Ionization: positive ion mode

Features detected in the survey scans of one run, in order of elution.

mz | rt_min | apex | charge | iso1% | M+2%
182.971 | 14.09 | 3.9e1 | - | - | -
101.074 | 14.09 | 2.4e1 | - | - | -
245.882 | 14.09 | 1.9e1 | - | - | -
313.915 | 14.10 | 1.0e1 | - | - | -
590.566 | 14.10 | 6.6e0 | - | - | -
113.968 | 14.10 | 2.0e1 | - | - | -
244.891 | 14.10 | 1.3e1 | - | - | -
101.966 | 14.10 | 1.2e1 | - | - | -
145.959 | 14.11 | 2.6e1 | - | - | -
110.018 | 14.13 | 2.0e1 | - | - | -
117.963 | 14.13 | 1.3e1 | - | - | -
125.971 | 14.14 | 9.3e0 | - | - | -
550.545 | 14.14 | 8.1e0 | - | - | -
286.907 | 14.14 | 8.1e0 | - | - | -
146.986 | 14.15 | 7.1e0 | - | - | -
504.470 | 14.15 | 6.1e0 | - | - | -
100.960 | 14.16 | 7.9e0 | - | - | -
115.970 | 14.16 | 2.1e1 | - | - | -
158.962 | 14.16 | 9.1e0 | - | - | -
479.453 | 14.16 | 5.1e0 | - | - | -
474.415 | 14.17 | 6.1e0 | - | - | -
223.991 | 14.18 | 2.9e1 | - | - | -
165.987 | 14.18 | 1.2e1 | - | - | -
564.543 | 14.18 | 1.1e1 | - | - | -
110.020 | 14.19 | 2.6e1 | - | - | -
628.556 | 14.19 | 7.1e0 | - | - | -
508.483 | 14.19 | 7.1e0 | - | - | -
482.414 | 14.20 | 1.3e1 | - | - | -
112.519 | 14.21 | 3.4e1 | - | - | -
142.993 | 14.21 | 2.0e1 | - | - | -
608.624 | 14.21 | 1.6e1 | - | - | -
111.770 | 14.21 | 7.1e0 | - | - | -
554.588 | 14.21 | 6.1e0 | - | - | -
440.439 | 14.21 | 5.1e0 | - | - | -
102.506 | 14.21 | 5.1e0 | - | - | -
245.885 | 14.22 | 2.6e1 | - | - | -
102.129 | 14.23 | 9.1e0 | - | - | -
243.892 | 14.24 | 4.6e1 | - | - | -
508.483 | 14.24 | 7.1e0 | - | - | -
391.297 | 14.24 | 6.1e0 | - | - | -
